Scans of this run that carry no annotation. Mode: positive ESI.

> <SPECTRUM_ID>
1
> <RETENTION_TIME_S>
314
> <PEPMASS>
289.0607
mz | RA
--- | ---
243.054 | 59
197.060 | 24
186.029 | 100
182.105 | 12
176.117 | 12
175.124 | 12
162.040 | 12
158.034 | 24
140.022 | 100
135.077 | 12
130.053 | 12
124.125 | 12
116.018 | 24
113.069 | 12
112.025 | 59
100.911 | 12
70.064 | 24
52.079 | 12

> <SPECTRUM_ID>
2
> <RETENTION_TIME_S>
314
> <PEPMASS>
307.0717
mz | RA
--- | ---
243.052 | 46
214.024 | 35
197.051 | 23
186.026 | 100
169.044 | 23
164.088 | 23
158.031 | 46
144.925 | 12
140.020 | 63
130.104 | 12
124.080 | 23
116.018 | 23
112.026 | 61
108.985 | 12
101.034 | 12
88.013 | 12
76.019 | 12
56.024 | 12

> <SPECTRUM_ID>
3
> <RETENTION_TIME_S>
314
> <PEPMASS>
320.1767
mz | RA
--- | ---
209.767 | 12
191.970 | 12
186.024 | 36
174.060 | 24
173.085 | 12
147.119 | 48
146.066 | 48
137.936 | 12
130.090 | 48
129.915 | 12
129.108 | 24
112.025 | 12
104.055 | 100
98.062 | 24
94.911 | 12
84.082 | 80
61.011 | 12
56.051 | 24

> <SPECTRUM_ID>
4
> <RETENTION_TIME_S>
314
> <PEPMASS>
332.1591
mz | RA
--- | ---
254.133 | 60
203.114 | 40
176.881 | 40
141.076 | 40
136.067 | 80
123.058 | 80
116.077 | 100
111.059 | 20
101.948 | 20
97.035 | 20
88.079 | 20
85.993 | 20
83.060 | 20
71.087 | 20
70.069 | 20
60.042 | 60
56.903 | 20
55.941 | 20

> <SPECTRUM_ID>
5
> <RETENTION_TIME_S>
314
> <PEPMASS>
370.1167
mz | RA
--- | ---
333.930 | 50
310.053 | 50
297.112 | 50
288.269 | 50
287.912 | 50
286.749 | 100
280.934 | 50
249.137 | 100
234.150 | 43
228.958 | 43
226.056 | 43
223.819 | 50
184.068 | 50
176.890 | 50
155.080 | 50
122.082 | 50
86.096 | 50
64.899 | 100

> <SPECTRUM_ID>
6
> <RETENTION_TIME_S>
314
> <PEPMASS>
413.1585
mz | RA
--- | ---
353.110 | 6
339.283 | 6
329.681 | 6
281.106 | 100
280.134 | 6
252.152 | 6
213.130 | 31
181.109 | 6
176.881 | 12
162.045 | 44
136.065 | 80
128.839 | 6
120.067 | 12
119.042 | 6
116.026 | 6
111.048 | 12
85.030 | 6
70.067 | 25

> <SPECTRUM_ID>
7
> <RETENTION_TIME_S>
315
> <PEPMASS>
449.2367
mz | RA
--- | ---
414.185 | 40
405.210 | 40
275.120 | 40
259.147 | 100
213.130 | 40
175.128 | 40
147.102 | 20
146.067 | 20
144.082 | 20
136.067 | 40
117.077 | 20
116.076 | 20
112.092 | 40
100.058 | 20
90.872 | 20
83.992 | 20
74.069 | 20
70.071 | 20

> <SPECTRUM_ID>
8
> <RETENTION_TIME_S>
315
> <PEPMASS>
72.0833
mz | RA
--- | ---
72.084 | 36
61.201 | 10
60.413 | 10
59.262 | 10
59.037 | 10
57.059 | 85
56.888 | 12
56.766 | 12
56.286 | 24
56.050 | 36
55.557 | 10
55.444 | 10
55.056 | 12
53.053 | 10
50.049 | 10
46.001 | 10
42.036 | 100
41.929 | 10

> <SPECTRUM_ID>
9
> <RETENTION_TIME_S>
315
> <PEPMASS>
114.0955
mz | RA
--- | ---
114.095 | 18
96.088 | 6
72.083 | 47
70.033 | 6
68.051 | 30
66.940 | 5
66.039 | 5
60.047 | 24
58.032 | 6
56.939 | 5
55.056 | 30
53.040 | 6
51.948 | 5
46.927 | 5
44.051 | 18
43.018 | 100
42.034 | 12
41.040 | 38

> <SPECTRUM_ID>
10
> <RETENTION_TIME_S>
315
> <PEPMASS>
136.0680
mz | RA
--- | ---
136.067 | 38
119.038 | 100
109.011 | 10
94.041 | 17
92.027 | 14
91.056 | 15
67.032 | 6
65.017 | 6

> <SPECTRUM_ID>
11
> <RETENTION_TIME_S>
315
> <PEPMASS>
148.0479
mz | RA
--- | ---
102.002 | 10
88.022 | 13
84.084 | 5
74.007 | 100
46.997 | 18
44.979 | 5

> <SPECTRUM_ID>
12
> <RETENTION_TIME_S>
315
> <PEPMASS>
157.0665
mz | RA
--- | ---
112.061 | 7
111.056 | 70
103.011 | 7
98.975 | 37
96.066 | 15
95.060 | 7
93.047 | 7
84.084 | 15
83.064 | 100
82.055 | 37
81.051 | 7
74.939 | 7
74.010 | 7
70.069 | 22
69.053 | 7
61.900 | 7
56.048 | 15
54.987 | 7

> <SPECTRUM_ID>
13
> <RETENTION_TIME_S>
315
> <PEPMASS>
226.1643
mz | RA
--- | ---
209.134 | 100
125.077 | 100
111.004 | 50
110.060 | 50
108.081 | 50
107.060 | 50
102.971 | 100
97.088 | 100
96.085 | 50
94.044 | 50
84.082 | 100
82.999 | 50
82.058 | 50
79.051 | 50
77.046 | 50
70.071 | 50
69.916 | 50
69.074 | 50

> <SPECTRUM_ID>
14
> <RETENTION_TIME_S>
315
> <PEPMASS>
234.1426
mz | RA
--- | ---
234.146 | 21
191.161 | 21
173.083 | 71
155.075 | 53
151.866 | 21
123.061 | 21
111.050 | 32
85.033 | 100
83.053 | 32
80.045 | 11
79.053 | 11
73.030 | 11
72.080 | 11
62.931 | 11
60.084 | 11
55.062 | 11
45.037 | 32
42.033 | 11

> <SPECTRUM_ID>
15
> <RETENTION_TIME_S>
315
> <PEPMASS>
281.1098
mz | RA
--- | ---
263.201 | 50
245.120 | 50
238.156 | 50
198.983 | 50
178.884 | 50
162.038 | 50
151.041 | 50
150.034 | 50
149.027 | 50
138.106 | 100
136.065 | 50
122.037 | 50
120.084 | 50
93.118 | 50
89.035 | 50
85.025 | 50
83.055 | 100
70.057 | 50

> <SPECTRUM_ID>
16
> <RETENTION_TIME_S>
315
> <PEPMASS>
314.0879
mz | RA
--- | ---
281.075 | 100
233.993 | 100
206.097 | 100
195.106 | 86
193.830 | 86
193.043 | 86
192.054 | 86
191.153 | 86
190.096 | 100
189.082 | 86
187.160 | 86
186.202 | 86
150.033 | 100
128.076 | 100
110.035 | 100
88.061 | 100
83.069 | 100
81.877 | 100

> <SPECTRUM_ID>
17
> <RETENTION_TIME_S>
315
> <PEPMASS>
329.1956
mz | RA
--- | ---
283.117 | 7
206.953 | 6
205.099 | 6
204.136 | 6
202.771 | 6
200.888 | 6
197.051 | 6
193.856 | 6
191.076 | 7
169.141 | 33
154.046 | 13
133.069 | 7
127.089 | 13
126.057 | 7
98.987 | 100
87.098 | 7
72.088 | 7
70.065 | 20

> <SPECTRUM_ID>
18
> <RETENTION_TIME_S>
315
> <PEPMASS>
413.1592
mz | RA
--- | ---
377.065 | 11
342.303 | 11
309.729 | 11
281.111 | 53
280.129 | 11
252.136 | 11
244.826 | 11
213.139 | 43
201.070 | 11
176.879 | 32
165.159 | 11
162.042 | 60
136.067 | 100
120.064 | 21
116.082 | 11
102.053 | 11
98.989 | 21
70.074 | 11

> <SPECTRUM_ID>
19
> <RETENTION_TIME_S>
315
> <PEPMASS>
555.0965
mz | RA
--- | ---
555.104 | 100
472.868 | 18
456.749 | 18
362.914 | 18
358.843 | 18
345.245 | 16
344.958 | 16
327.162 | 18
303.375 | 18
281.106 | 18
244.006 | 18
213.141 | 18
176.879 | 37
168.988 | 18
118.086 | 18
110.113 | 37
63.087 | 18
50.971 | 18

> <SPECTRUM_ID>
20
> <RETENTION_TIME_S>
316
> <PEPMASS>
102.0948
mz | RA
--- | ---
59.077 | 8
58.066 | 100
43.056 | 8
42.033 | 13
41.039 | 8

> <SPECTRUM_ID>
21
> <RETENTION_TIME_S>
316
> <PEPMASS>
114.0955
mz | RA
--- | ---
114.094 | 37
96.047 | 9
86.073 | 9
79.055 | 9
72.082 | 49
70.070 | 9
68.053 | 70
60.043 | 37
58.068 | 9
55.056 | 56
54.006 | 9
53.041 | 9
49.943 | 8
45.040 | 9
44.050 | 37
43.019 | 96
42.009 | 8
41.041 | 100

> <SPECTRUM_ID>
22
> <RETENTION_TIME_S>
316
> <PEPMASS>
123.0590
mz | RA
--- | ---
123.058 | 14
106.028 | 6
96.044 | 6
82.054 | 6
80.051 | 100
78.035 | 37
77.043 | 12
53.039 | 12
52.032 | 6
43.018 | 6
42.035 | 68
41.027 | 27

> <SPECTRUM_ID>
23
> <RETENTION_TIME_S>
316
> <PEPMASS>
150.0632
mz | RA
--- | ---
102.057 | 6
87.032 | 6
76.002 | 5
74.025 | 12
61.011 | 100
56.050 | 57

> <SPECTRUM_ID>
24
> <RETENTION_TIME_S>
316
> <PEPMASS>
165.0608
mz | RA
--- | ---
122.101 | 7
119.064 | 7
111.007 | 70
101.012 | 20
95.049 | 7
91.056 | 7
83.000 | 100
81.072 | 7
61.011 | 10
56.052 | 7
53.042 | 7

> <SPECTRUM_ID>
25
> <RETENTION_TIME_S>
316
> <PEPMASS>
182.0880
mz | RA
--- | ---
136.080 | 41
123.048 | 33
119.051 | 56
107.052 | 5
98.977 | 12
95.049 | 30
91.057 | 100
77.040 | 10

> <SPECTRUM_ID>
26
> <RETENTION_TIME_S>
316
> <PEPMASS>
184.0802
mz | RA
--- | ---
149.039 | 100
125.005 | 70
123.051 | 15
121.044 | 42
119.051 | 11
111.010 | 11
101.012 | 15
98.986 | 89
95.052 | 11
93.047 | 7
91.057 | 32
86.099 | 73
83.000 | 34
71.075 | 24
60.084 | 11
56.052 | 7
45.034 | 21
43.028 | 7

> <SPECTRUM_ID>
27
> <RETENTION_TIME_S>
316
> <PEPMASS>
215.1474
mz | RA
--- | ---
215.150 | 8
125.006 | 5
121.044 | 5
112.080 | 5
109.090 | 5
98.982 | 5
98.064 | 5
72.083 | 100
70.065 | 13
58.066 | 8

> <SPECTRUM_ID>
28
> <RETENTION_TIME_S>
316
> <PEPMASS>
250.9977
mz | RA
--- | ---
251.001 | 4
224.977 | 4
223.983 | 100
216.118 | 8
207.121 | 4
196.973 | 27
188.122 | 8
176.884 | 16
169.902 | 4
150.094 | 4
149.104 | 4
138.997 | 4
124.059 | 4
107.074 | 4
98.994 | 4
94.931 | 4
72.081 | 8
59.055 | 4

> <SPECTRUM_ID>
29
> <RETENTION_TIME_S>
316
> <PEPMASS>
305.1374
mz | RA
--- | ---
270.096 | 58
244.118 | 32
243.142 | 24
242.102 | 24
232.122 | 16
231.106 | 16
226.108 | 24
215.088 | 16
214.104 | 24
200.096 | 16
199.095 | 24
176.087 | 16
156.081 | 54
150.057 | 100
124.081 | 16
112.093 | 24
110.074 | 39
95.063 | 24

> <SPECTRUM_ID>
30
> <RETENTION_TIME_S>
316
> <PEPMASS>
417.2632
mz | RA
--- | ---
417.262 | 100
399.251 | 8
382.220 | 3
271.188 | 21
243.139 | 8
225.135 | 8
215.148 | 3
197.135 | 4
175.122 | 26
158.098 | 11
156.116 | 8
130.053 | 2
116.074 | 4
115.089 | 4
112.092 | 3
86.099 | 44
70.068 | 4
60.058 | 3

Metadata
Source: Homo sapiens
Acquired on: ABI Sciex 6600 TripleTOF
Study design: Untargeted metabolomics of MCF-7 breast cancer cells comparing control cells with YEATS4 knockdown cells. The study tests how this histone crotonylation reader affects fatty acid metabolism. Pooled QC samples were also run.
Preparation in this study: Cells extracted with acetonitrile:methanol:water 2:2:1 with labeled internal standards, homogenized, sonicated, dried, reconstituted in 50% acetonitrile; HILIC (BEH Amide) UPLC with TripleTOF 6600 IDA, positive mode.
Sample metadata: strain: MCF-7; genotype: wild type; material: breast cancer cells; chromatography: Reversed phase; ACQUITY UPLC BEH Amide (100 x 2.1mm,1.7um)
Study: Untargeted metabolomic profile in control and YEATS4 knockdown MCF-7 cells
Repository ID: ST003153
